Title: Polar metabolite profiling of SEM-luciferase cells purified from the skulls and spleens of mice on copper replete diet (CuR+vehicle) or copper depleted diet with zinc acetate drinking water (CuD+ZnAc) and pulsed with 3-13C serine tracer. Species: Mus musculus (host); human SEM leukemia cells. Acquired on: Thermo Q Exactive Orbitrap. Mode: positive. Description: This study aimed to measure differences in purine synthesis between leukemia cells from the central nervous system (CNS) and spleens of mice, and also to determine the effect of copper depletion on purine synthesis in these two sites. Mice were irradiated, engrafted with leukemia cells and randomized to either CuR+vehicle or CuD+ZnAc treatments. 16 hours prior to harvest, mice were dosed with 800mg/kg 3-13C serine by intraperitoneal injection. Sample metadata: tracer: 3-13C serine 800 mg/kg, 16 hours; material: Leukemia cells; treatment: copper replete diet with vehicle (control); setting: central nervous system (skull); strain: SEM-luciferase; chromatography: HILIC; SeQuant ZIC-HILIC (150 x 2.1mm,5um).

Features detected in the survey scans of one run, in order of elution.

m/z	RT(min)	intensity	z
126.054	5.59	1.8e5	-
350.289	5.59	1.2e5	-
445.309	5.59	1.2e5	-
702.503	5.59	1.2e5	-
152.056	5.61	5.0e5	-
157.133	5.61	1.5e5	-
115.050	5.61	1.3e5	-
250.086	5.63	1.7e5	-
452.903	5.63	1.2e5	-
118.082	5.65	6.9e5	-
182.190	5.65	5.3e5	-
396.373	5.65	1.6e5	-
439.357	5.65	1.5e5	-
170.084	5.65	1.3e5	-
170.099	5.65	1.2e5	-
134.117	5.67	3.7e5	-
172.096	5.67	1.2e5	-
119.016	5.69	9.3e5	-
282.110	5.69	9.1e5	-
185.164	5.69	3.2e5	-
244.073	5.69	2.5e5	-
122.071	5.69	1.7e5	-
168.076	5.71	3.5e5	-
621.950	5.71	1.9e5	-
413.371	5.71	1.3e5	-
150.077	5.71	1.2e5	-
118.051	5.73	2.5e5	-
514.025	5.73	2.1e5	-
545.996	5.73	2.0e5	-
252.102	5.73	1.6e5	-
136.042	5.76	2.2e5	-
395.075	5.76	1.8e5	-
146.117	5.78	5.1e5	-
160.132	5.78	5.1e5	-
286.024	5.78	4.1e5	-
159.112	5.78	3.8e5	-
136.021	5.78	2.3e5	-
283.113	5.78	1.5e5	-
442.338	5.78	1.4e5	-
142.086	5.78	1.3e5	-
77.091	5.80	7.5e5	-
116.066	5.80	4.8e5	-
96.080	5.80	2.1e5	-
288.019	5.80	1.6e5	-
200.183	5.80	1.5e5	-
123.096	5.82	1.4e5	-
854.858	5.84	1.6e5	-
186.112	5.84	1.5e5	-
350.289	5.84	1.3e5	-
852.860	5.86	6.3e5	-
192.074	5.86	2.5e5	-
173.164	5.86	1.3e5	-
128.143	5.88	3.2e5	-
858.868	5.88	2.3e5	-
116.103	5.90	8.8e5	-
543.981	5.90	5.0e5	1
533.991	5.92	3.2e5	-
160.180	5.92	1.4e5	-
242.120	5.92	1.2e5	-
117.067	5.94	1.5e6	-
116.064	5.94	1.0e6	-
157.096	5.94	5.5e5	-
165.050	5.94	2.8e5	-
456.891	5.94	1.7e5	-
513.052	5.94	1.7e5	-
485.365	5.94	1.7e5	-
174.127	5.94	1.5e5	-
500.342	5.94	1.3e5	-
242.218	5.94	1.3e5	-
240.104	5.94	1.2e5	-
228.083	5.96	1.5e6	-
778.485	5.96	7.2e5	1
838.884	5.96	5.1e5	1
71.068	5.96	4.5e5	-
512.009	5.96	3.0e5	-
118.122	5.96	2.9e5	-
118.052	5.96	1.9e5	-
515.283	5.96	1.5e5	-
102.091	5.96	1.4e5	-
483.379	5.96	1.2e5	-
170.117	5.96	1.2e5	-
116.076	5.98	1.3e6	-
929.969	5.98	2.3e5	-
334.147	5.98	2.2e5	-
169.169	5.98	1.9e5	-
131.085	5.98	1.3e5	-
116.037	5.99	9.7e5	-
116.077	5.99	7.3e5	-
116.061	5.99	5.2e5	-
121.081	5.99	3.8e5	-
231.129	5.99	3.4e5	-
201.159	6.01	1.2e6	1
75.075	6.01	3.1e5	-
853.862	6.01	2.0e5	-
118.082	6.03	4.8e5	-
179.063	6.03	2.1e5	-
267.101	6.03	1.9e5	-
467.355	6.03	1.7e5	-
481.085	6.03	1.2e5	-
248.118	6.05	2.7e5	-
